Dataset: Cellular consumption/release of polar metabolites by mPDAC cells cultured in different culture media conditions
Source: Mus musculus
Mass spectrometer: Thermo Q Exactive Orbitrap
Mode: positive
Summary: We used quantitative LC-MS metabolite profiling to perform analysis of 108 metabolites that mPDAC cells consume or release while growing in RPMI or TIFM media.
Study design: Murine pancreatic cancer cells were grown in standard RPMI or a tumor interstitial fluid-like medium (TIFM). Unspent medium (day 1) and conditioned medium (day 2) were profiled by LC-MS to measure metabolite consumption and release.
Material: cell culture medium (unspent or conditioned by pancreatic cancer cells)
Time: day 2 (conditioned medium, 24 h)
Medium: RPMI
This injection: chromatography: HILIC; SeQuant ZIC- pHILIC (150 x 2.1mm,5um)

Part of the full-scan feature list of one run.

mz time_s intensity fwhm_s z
199.108 350 6.5e4 59 -
168.946 350 6.4e4 34 -
297.218 350 5.2e4 14 -
211.170 350 4.6e4 22 -
753.787 350 4.4e4 8 -
143.060 351 4.9e5 18 -
322.911 351 1.0e5 17 -
372.133 351 6.6e4 24 -
146.093 351 6.2e4 19 -
182.118 351 4.8e4 18 -
142.069 352 3.3e5 13 -
174.088 352 9.5e4 38 -
136.097 352 7.0e4 70 -
183.090 353 4.7e5 18 -
141.060 353 4.0e5 17 -
369.154 353 2.9e5 11 -
132.066 353 2.5e5 18 -
180.019 353 2.1e5 25 -
187.121 353 1.5e5 13 -
231.143 353 8.0e4 25 -
455.189 353 7.9e4 8 -
162.097 353 6.8e4 35 -
144.928 353 6.0e4 24 -
186.113 353 5.8e4 10 -
146.713 353 4.6e4 14 -
159.090 354 4.7e5 16 -
159.028 354 9.9e4 14 -
305.100 354 9.1e4 10 -
163.108 354 7.6e4 25 -
214.181 354 6.9e4 117 -
173.117 354 6.4e4 8 -
258.141 354 4.9e4 11 -
165.042 354 4.8e4 7 -
212.104 356 1.4e5 18 -
261.160 356 6.6e4 8 -
283.118 356 6.3e4 5 -
128.082 356 5.7e4 6 -
332.150 356 5.2e4 10 -
386.328 356 4.8e4 26 -
280.140 357 4.5e5 26 1
135.115 357 1.3e5 7 -
82.048 357 7.4e4 61 -
328.186 357 5.8e4 5 -
229.096 357 5.7e4 14 -
234.918 357 5.7e4 23 -
232.191 357 5.7e4 49 -
188.092 357 4.9e4 8 -
209.202 358 5.1e4 7 -
140.119 359 6.7e4 30 -
314.180 359 4.5e4 30 -
195.135 360 4.4e5 17 -
141.066 360 7.5e4 22 -
339.187 360 6.2e4 19 -
385.326 360 6.1e4 29 -
156.139 360 5.8e4 5 -
268.141 362 1.5e5 19 -
246.243 362 1.1e5 17 -
159.113 362 6.6e4 49 -
85.206 362 5.4e4 7 -
132.113 363 2.5e5 5 -
216.059 363 1.3e5 19 -
415.198 363 8.1e4 6 -
469.813 363 6.3e4 58 -
102.066 364 4.3e5 13 -
398.375 364 3.5e5 15 1
162.077 364 1.7e5 16 -
149.024 364 1.1e5 7 -
199.145 364 1.1e5 17 -
335.071 364 1.1e5 8 -
139.018 364 1.0e5 8 -
170.118 364 9.7e4 20 -
115.994 364 8.7e4 8 -
74.540 364 6.3e4 5 -
144.103 365 2.7e5 13 -
329.143 365 1.8e5 14 -
517.422 365 1.3e5 21 -
176.093 365 1.0e5 8 -
344.228 365 9.8e4 8 -
356.372 365 8.9e4 51 -
256.176 365 8.2e4 13 -
85.190 365 6.8e4 11 -
209.093 366 5.7e5 15 -
132.080 366 3.1e5 5 -
135.110 366 1.9e5 15 -
514.314 366 1.8e5 12 -
522.380 366 1.3e5 22 -
222.118 366 1.2e5 12 -
523.458 366 1.2e5 25 -
464.267 366 1.2e5 7 -
108.151 366 9.0e4 8 -
287.220 366 8.9e4 9 -
237.907 366 8.8e4 18 -
231.124 366 8.3e4 17 -
132.094 367 5.9e5 15 -
469.437 367 5.4e5 14 -
132.082 367 4.6e5 14 -
176.066 367 4.4e5 13 -
201.160 367 3.8e5 26 -
193.134 367 2.8e5 38 -
425.302 367 2.4e5 18 -
258.109 367 2.3e5 13 -
159.538 367 2.2e5 21 -
865.320 367 2.0e5 12 -
826.718 367 1.9e5 14 -
164.092 367 1.6e5 21 -
228.124 367 1.6e5 19 -
424.006 367 1.4e5 13 -
586.852 367 1.4e5 13 -
523.469 367 1.3e5 13 -
315.159 367 1.2e5 12 -
212.129 367 1.1e5 69 -
205.904 367 1.1e5 14 -
546.308 367 1.0e5 14 -
79.115 367 1.0e5 13 -
104.427 367 1.0e5 19 -
485.011 367 9.5e4 11 -
94.785 367 8.5e4 17 -
81.562 367 8.4e4 12 -
74.852 367 7.8e4 26 -
75.805 367 7.1e4 11 -
202.100 369 4.2e5 15 -
257.150 369 3.1e5 34 -
218.123 369 2.5e5 13 -
155.091 369 2.0e5 15 -
553.845 369 1.9e5 7 -
294.446 369 1.5e5 15 -
753.784 369 1.4e5 8 -
263.197 369 1.4e5 11 -
192.066 369 1.4e5 13 -
824.702 369 1.3e5 13 -
126.066 369 1.3e5 11 -
250.888 369 1.2e5 15 -
109.809 369 1.2e5 14 -
221.040 369 1.2e5 19 -
98.824 369 1.1e5 12 -
115.618 369 1.1e5 16 -
232.649 369 1.0e5 15 -
340.657 369 1.0e5 11 -
162.562 369 1.0e5 19 -
437.017 369 1.0e5 15 -
86.420 369 9.9e4 17 -
137.119 369 9.8e4 16 -
73.029 369 9.3e4 15 -
227.562 369 9.2e4 18 -
197.555 369 9.0e4 16 -
98.830 369 9.0e4 15 -
78.775 369 8.5e4 11 -
106.000 369 8.0e4 11 -
98.001 369 7.9e4 11 -
74.241 369 7.8e4 7 -
164.067 369 7.7e4 7 -
75.486 369 7.5e4 11 -
301.952 369 7.4e4 12 -
74.237 369 7.0e4 14 -
72.699 369 6.4e4 12 -
99.056 370 4.6e5 203 -
212.085 370 2.2e5 12 -
350.417 370 1.7e5 17 -
92.482 370 1.4e5 16 -
192.272 370 1.3e5 14 -
167.047 370 1.3e5 6 -
174.149 370 1.2e5 12 -
454.006 370 1.2e5 8 -
245.196 370 1.2e5 17 -
188.445 370 1.2e5 16 -
211.764 370 1.1e5 19 -
125.920 370 1.1e5 6 -
250.892 370 1.1e5 18 -
84.064 370 1.1e5 19 -
437.021 370 1.1e5 14 -
325.180 370 1.0e5 14 -
119.072 370 1.0e5 16 -
107.608 370 9.7e4 18 -
226.108 370 9.6e4 22 -
88.810 370 9.5e4 16 -
90.042 370 9.1e4 13 -
89.217 370 8.8e4 19 -
74.225 370 8.3e4 11 -
87.603 370 7.9e4 16 -
320.608 370 7.5e4 24 -
90.458 370 7.4e4 13 -
81.207 370 7.4e4 13 -
115.018 370 7.4e4 12 -
310.238 370 7.1e4 9 -
85.219 370 7.0e4 12 -
85.232 370 6.8e4 8 -
159.535 371 3.0e5 15 -
214.100 371 2.6e5 14 -
175.119 371 2.4e5 14 -
638.147 371 2.1e5 19 -
200.165 371 1.9e5 12 -
195.122 371 1.9e5 51 -
144.150 371 1.8e5 8 -
662.500 371 1.6e5 15 -
444.271 371 1.3e5 12 -
188.464 371 1.3e5 5 -
216.327 371 1.2e5 12 -
341.048 371 1.2e5 17 -
541.359 371 1.1e5 11 -
667.713 371 1.1e5 11 2
256.783 371 1.0e5 17 -
85.212 371 9.8e4 13 -
74.227 371 9.8e4 12 -
301.948 371 9.5e4 17 -
239.149 371 9.4e4 9 -
102.889 371 9.2e4 14 -
303.229 371 9.1e4 19 -
270.158 371 9.0e4 13 -
117.451 371 8.9e4 18 -
73.611 371 8.3e4 12 -
96.145 371 8.0e4 15 -
98.803 371 7.8e4 9 -
82.647 371 6.4e4 30 -
83.752 371 5.8e4 8 -
203.103 372 2.9e5 17 -
195.088 372 2.5e5 15 -
75.032 372 1.9e5 13 -
470.441 372 1.7e5 14 -
177.070 372 1.7e5 9 -
424.002 372 1.5e5 8 -
201.087 372 1.5e5 16 -
213.094 372 1.4e5 9 -
342.203 372 1.4e5 25 -
113.241 372 9.0e4 8 -
85.209 372 8.5e4 17 -
93.018 372 7.9e4 13 -
217.119 372 7.9e4 26 -
109.253 372 7.8e4 18 -
570.458 372 7.3e4 24 -
132.114 373 5.3e5 17 -
132.120 373 4.9e5 9 -
237.137 373 4.0e5 23 -
259.191 373 9.6e4 19 -
753.795 373 8.5e4 13 -
85.261 373 7.5e4 26 -
72.399 373 6.9e4 8 -
170.118 374 1.4e5 7 -
798.695 374 1.1e5 11 -
468.391 374 1.0e5 8 -
158.611 374 7.6e4 8 -
97.534 374 6.6e4 25 -
108.068 374 5.1e4 15 -
152.074 376 2.1e5 19 -
310.311 376 1.9e5 105 -
192.160 376 7.8e4 17 -
170.082 376 7.7e4 19 -
151.097 376 7.4e4 17 -
496.422 376 6.4e4 13 -
213.124 377 1.2e5 25 -
224.125 377 1.2e5 12 -
240.171 377 1.1e5 37 -
335.073 377 9.4e4 5 -
260.088 377 8.9e4 9 -
76.076 377 6.3e4 13 -
296.160 377 6.2e4 11 -
191.104 378 2.1e5 18 -
132.068 378 1.6e5 13 -
162.105 378 1.5e5 20 -
361.082 378 1.2e5 27 -
209.154 378 9.8e4 7 -
216.099 378 9.1e4 9 -
189.149 378 8.6e4 14 -
219.134 378 5.1e4 10 -
136.043 379 1.3e5 18 -
107.967 379 1.2e5 18 -
174.088 379 9.4e4 20 -
224.306 379 4.7e4 7 -
173.093 380 8.8e4 18 -
452.395 380 6.8e4 8 -
117.066 380 6.6e4 13 -
187.108 380 6.5e4 14 -
191.165 380 5.0e4 14 -
290.123 382 7.1e4 12 -
156.139 382 6.8e4 7 -
205.119 382 6.5e4 7 -
141.066 382 5.3e4 7 -
330.203 382 5.1e4 8 -
192.945 383 8.8e4 8 -
98.072 383 6.5e4 14 -
149.060 383 5.8e4 6 -
144.066 383 5.2e4 7 -
135.115 384 8.2e4 12 -
109.124 384 6.9e4 15 -
289.119 385 3.1e5 24 -
189.124 385 9.4e4 11 -
125.108 385 6.6e4 8 -
310.238 385 6.6e4 12 -
300.203 385 6.2e4 5 -
503.877 385 5.9e4 7 -
213.154 386 3.1e5 14 -
150.067 386 2.7e5 13 -
199.108 386 8.8e4 14 -
215.103 386 6.3e4 12 -
114.092 386 5.6e4 8 -
261.161 386 5.6e4 14 -
232.191 386 5.0e4 8 -
152.048 388 5.5e5 250 -
162.077 388 4.7e5 19 -
176.093 388 2.2e5 16 -
120.084 388 1.5e5 6 -
169.098 388 1.4e5 15 -
198.113 388 1.2e5 46 -
180.102 388 1.0e5 23 -
388.255 388 8.8e4 14 -
189.088 388 8.6e4 13 -
168.077 388 6.6e4 8 -
200.129 388 6.5e4 18 -
268.105 388 6.2e4 15 -
111.056 388 5.2e4 12 -
354.337 389 2.1e5 17 -
141.079 389 8.5e4 15 -
355.369 390 3.9e5 270 1
246.243 390 1.4e5 20 -
416.216 390 1.3e5 10 -
295.105 390 1.0e5 8 -
162.097 390 8.4e4 7 -
322.911 390 6.6e4 11 -
199.181 391 3.5e5 48 -
166.090 391 3.1e5 17 -
313.176 391 2.7e5 51 -
168.139 391 2.2e5 107 -
148.118 391 1.2e5 19 -
444.271 392 1.8e5 13 -
116.004 392 1.1e5 11 -
208.128 392 1.1e5 23 -
526.433 392 1.1e5 18 -
74.230 392 6.6e4 6 -
176.066 394 3.6e5 17 -
424.048 394 3.3e5 8 -
210.080 394 3.0e5 46 -
325.179 394 1.5e5 8 -
294.446 394 1.5e5 11 -
214.130 394 1.5e5 13 -
188.465 394 1.4e5 7 -
384.587 394 1.2e5 8 -
70.637 394 8.9e4 14 -
86.420 394 7.7e4 13 -
74.251 394 7.7e4 13 -
74.097 395 6.0e5 30 -
159.535 395 4.2e5 19 -
400.245 395 2.9e5 42 -
523.465 395 2.1e5 36 -
290.270 395 1.8e5 39 -
469.812 395 1.6e5 17 -
320.607 395 1.5e5 11 -
192.273 395 1.5e5 25 -
271.362 395 1.4e5 21 -
115.618 395 1.4e5 14 -
158.611 395 1.3e5 13 -
107.608 395 1.3e5 24 -
165.625 395 1.3e5 11 -
199.170 395 1.3e5 12 -
89.217 395 1.3e5 17 -
104.427 395 1.2e5 29 -
179.950 395 1.1e5 14 -
129.102 395 1.1e5 14 -
103.912 395 1.1e5 19 -
91.725 395 1.0e5 8 -
546.308 395 9.8e4 8 -
82.647 395 9.6e4 27 -
113.828 395 8.5e4 19 -
638.146 396 3.0e5 12 -
384.323 396 2.7e5 116 -
331.223 396 2.5e5 24 -
159.594 396 2.0e5 17 -
188.445 396 1.7e5 17 -
92.482 396 1.7e5 14 -
245.150 396 1.7e5 8 -
144.157 396 1.6e5 12 -
332.186 396 1.6e5 50 -
250.889 396 1.5e5 21 -
211.764 396 1.3e5 24 -
287.219 396 1.3e5 27 -
102.889 396 1.3e5 12 -
541.363 396 1.2e5 10 -
301.947 396 1.2e5 6 -
108.151 396 1.2e5 19 -
88.786 396 1.2e5 14 -
829.374 396 1.1e5 12 -
312.403 396 1.1e5 27 -
264.963 396 1.1e5 26 -
79.115 396 1.1e5 30 -
130.062 396 1.1e5 12 -
201.665 396 1.0e5 26 -
121.251 396 9.8e4 21 -
98.952 396 8.3e4 11 -
83.753 396 7.3e4 15 -
272.135 397 3.5e5 11 -
232.140 397 2.9e5 20 -
315.159 397 2.5e5 7 -
213.094 397 2.4e5 19 -
662.512 397 2.1e5 15 -
221.093 397 2.0e5 10 -
350.418 397 1.9e5 17 -
464.331 397 1.8e5 13 -
238.181 397 1.8e5 55 -
196.081 397 1.8e5 15 -
184.731 397 1.7e5 20 -
136.105 397 1.7e5 11 -
75.032 397 1.7e5 12 -
